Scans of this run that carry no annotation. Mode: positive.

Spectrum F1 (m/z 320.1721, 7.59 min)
#Mass, Height
282.9236, 38
202.9104, 100
186.9200, 27
184.9131, 46
165.9132, 54
159.0025, 28
144.9523, 41
140.9494, 31
136.9420, 47
107.0486, 48

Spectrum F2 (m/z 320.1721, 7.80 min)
#Mass, Height
262.8765, 24
202.9077, 100
198.8781, 35
172.8779, 22
172.8497, 28
161.9803, 30
151.9991, 33
137.0801, 36
105.9759, 22
100.0509, 97

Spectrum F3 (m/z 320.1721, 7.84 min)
#Mass, Height
256.8310, 14
238.8602, 28
220.9177, 14
202.9134, 100
184.9116, 46
171.0739, 23
142.9498, 12
140.9468, 19
110.9716, 30
102.9407, 39

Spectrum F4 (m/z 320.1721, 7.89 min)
#Mass, Height
220.9240, 31
212.8628, 24
202.9072, 100
169.9582, 23
146.9305, 25
142.9420, 31
140.9536, 36
136.9399, 21
118.0889, 12
117.0630, 12

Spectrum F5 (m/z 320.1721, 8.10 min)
#Mass, Height
244.8683, 15
220.9159, 54
202.9087, 100
184.8959, 42
182.9161, 21
172.8661, 22
168.9020, 18
142.9431, 66
124.0399, 14
100.0434, 24

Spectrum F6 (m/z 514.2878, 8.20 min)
#Mass, Height
498.9103, 11
498.8412, 32
316.8800, 24
170.1206, 22
143.1173, 40
140.0673, 35
129.1041, 29
123.0394, 21
114.0564, 11
100.0467, 100

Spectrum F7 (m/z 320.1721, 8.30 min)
#Mass, Height
256.8696, 13
256.8307, 34
214.8578, 13
202.9089, 100
184.8914, 26
180.9260, 13
159.0866, 28
152.9039, 30
148.9978, 21
125.0670, 16

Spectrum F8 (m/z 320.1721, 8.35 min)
#Mass, Height
202.9041, 100
199.0720, 97
174.8586, 42
159.9001, 30
141.0014, 30
140.9245, 30
137.0630, 20
125.0590, 86
113.9102, 28
100.0474, 31

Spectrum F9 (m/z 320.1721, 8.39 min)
#Mass, Height
258.8303, 39
244.8676, 37
215.8642, 28
202.9140, 100
197.8479, 29
184.8940, 20
153.0443, 26
143.9055, 20
125.0653, 33
118.0840, 40

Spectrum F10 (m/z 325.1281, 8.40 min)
#Mass, Height
220.9165, 52
202.9098, 100
188.9039, 21
176.8824, 10
148.9697, 18
136.9362, 16
122.9393, 26
115.9570, 21
105.0686, 15
101.0194, 15

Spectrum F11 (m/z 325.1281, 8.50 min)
#Mass, Height
220.9242, 24
212.8678, 15
202.9110, 100
184.9003, 53
168.8975, 18
166.9296, 43
164.8728, 12
148.9082, 20
140.9521, 13
133.1010, 43

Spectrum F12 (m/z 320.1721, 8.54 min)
#Mass, Height
220.9089, 100
196.8316, 50
182.9067, 49
180.9280, 60
168.9086, 75
161.0579, 41
153.9099, 56
141.8880, 59
131.0678, 65
100.0477, 74

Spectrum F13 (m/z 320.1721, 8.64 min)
#Mass, Height
225.9548, 27
220.9172, 32
215.8573, 15
202.9107, 100
198.9261, 17
137.9838, 17
136.9285, 37
112.8788, 12
105.0681, 52
100.0482, 61

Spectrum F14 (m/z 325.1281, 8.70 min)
#Mass, Height
224.8886, 14
220.9211, 19
206.8998, 25
202.9107, 100
169.0943, 13
164.9964, 8
162.9129, 7
140.9536, 9
135.8576, 10
105.0679, 9

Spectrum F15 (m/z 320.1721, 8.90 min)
#Mass, Height
220.9212, 26
202.9063, 100
160.9613, 19
158.8943, 23
155.9366, 37
142.8858, 22
140.9548, 37
128.9109, 32
118.0858, 82
100.0462, 82

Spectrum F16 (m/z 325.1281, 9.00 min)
#Mass, Height
214.8596, 29
205.8957, 35
202.9058, 100
195.7884, 18
184.8927, 25
183.0417, 42
174.9856, 51
170.8600, 22
167.0287, 37
118.9241, 26

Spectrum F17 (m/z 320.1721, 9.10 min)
#Mass, Height
276.1312, 19
202.9070, 100
184.8958, 52
169.8981, 28
164.9862, 27
159.9049, 17
159.0697, 14
156.9494, 25
122.9407, 49
109.0634, 32

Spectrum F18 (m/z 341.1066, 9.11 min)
#Mass, Height
328.8466, 13
263.8173, 21
262.8750, 27
221.8752, 14
220.9181, 71
202.9057, 100
176.8912, 36
148.9492, 41
124.0840, 11
105.0737, 46

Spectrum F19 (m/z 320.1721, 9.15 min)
#Mass, Height
256.8239, 23
202.9089, 33
198.9591, 13
198.9276, 12
184.9033, 15
152.9033, 39
118.9304, 9
110.9639, 10
101.0488, 26
100.0479, 100

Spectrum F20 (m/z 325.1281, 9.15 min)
#Mass, Height
222.9258, 24
220.9165, 82
202.9134, 100
194.8762, 65
182.9905, 29
177.0836, 37
172.9268, 16
136.9313, 26
121.9435, 50
108.0414, 28

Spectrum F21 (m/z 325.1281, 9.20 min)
#Mass, Height
262.8705, 14
222.9264, 30
216.8618, 22
204.9142, 47
202.9094, 100
200.9193, 9
184.9022, 28
181.0665, 58
164.9504, 36
120.9768, 15

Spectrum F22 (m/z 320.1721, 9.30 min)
#Mass, Height
241.9849, 77
229.8779, 35
214.8639, 47
202.9120, 61
198.9264, 100
161.0713, 79
127.0379, 53
120.9883, 73
112.8921, 62
100.0489, 45

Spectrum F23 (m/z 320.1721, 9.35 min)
#Mass, Height
256.8283, 9
202.9102, 17
201.0939, 6
200.9193, 5
198.9369, 7
149.8995, 11
140.0664, 18
134.9006, 5
110.9862, 7
100.0446, 100

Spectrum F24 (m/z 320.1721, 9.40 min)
#Mass, Height
244.2068, 44
231.8652, 28
202.9107, 100
163.9498, 9
162.9131, 26
144.9185, 49
138.0922, 19
122.9835, 33
122.9382, 12
100.0404, 31

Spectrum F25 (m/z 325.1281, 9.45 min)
#Mass, Height
268.8718, 8
222.9254, 25
222.8739, 16
221.0740, 7
220.9167, 17
202.9102, 100
194.0773, 11
170.9722, 8
138.0734, 7
100.9382, 14

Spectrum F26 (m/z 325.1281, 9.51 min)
#Mass, Height
202.9088, 100
193.0840, 4
192.8839, 15
175.0359, 18
161.8965, 6
148.1112, 8
143.0268, 12
140.9534, 22
134.0634, 9
105.9556, 12

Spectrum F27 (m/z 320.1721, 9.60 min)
#Mass, Height
265.8264, 17
220.9086, 20
218.9324, 18
202.9076, 100
184.9009, 59
174.8774, 20
159.0868, 24
157.1109, 26
148.8385, 22
100.0449, 54

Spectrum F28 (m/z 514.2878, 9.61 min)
#Mass, Height
472.9726, 7
416.6811, 7
376.7584, 31
364.6930, 7
345.0435, 8
344.9220, 31
156.1199, 22
143.1446, 7
143.0815, 17
117.0536, 100

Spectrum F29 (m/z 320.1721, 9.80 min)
#Mass, Height
240.8749, 20
220.9296, 35
203.1498, 17
202.9069, 91
184.9041, 13
182.9189, 13
182.1003, 25
125.0575, 37
113.0657, 20
100.0502, 100

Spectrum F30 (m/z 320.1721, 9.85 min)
#Mass, Height
247.0887, 30
225.8694, 32
202.9114, 70
198.9246, 26
183.9032, 28
181.9656, 32
175.9015, 24
152.8960, 24
105.1037, 37
100.0440, 100

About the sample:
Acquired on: 6530 QTOF
Run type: blank
Project: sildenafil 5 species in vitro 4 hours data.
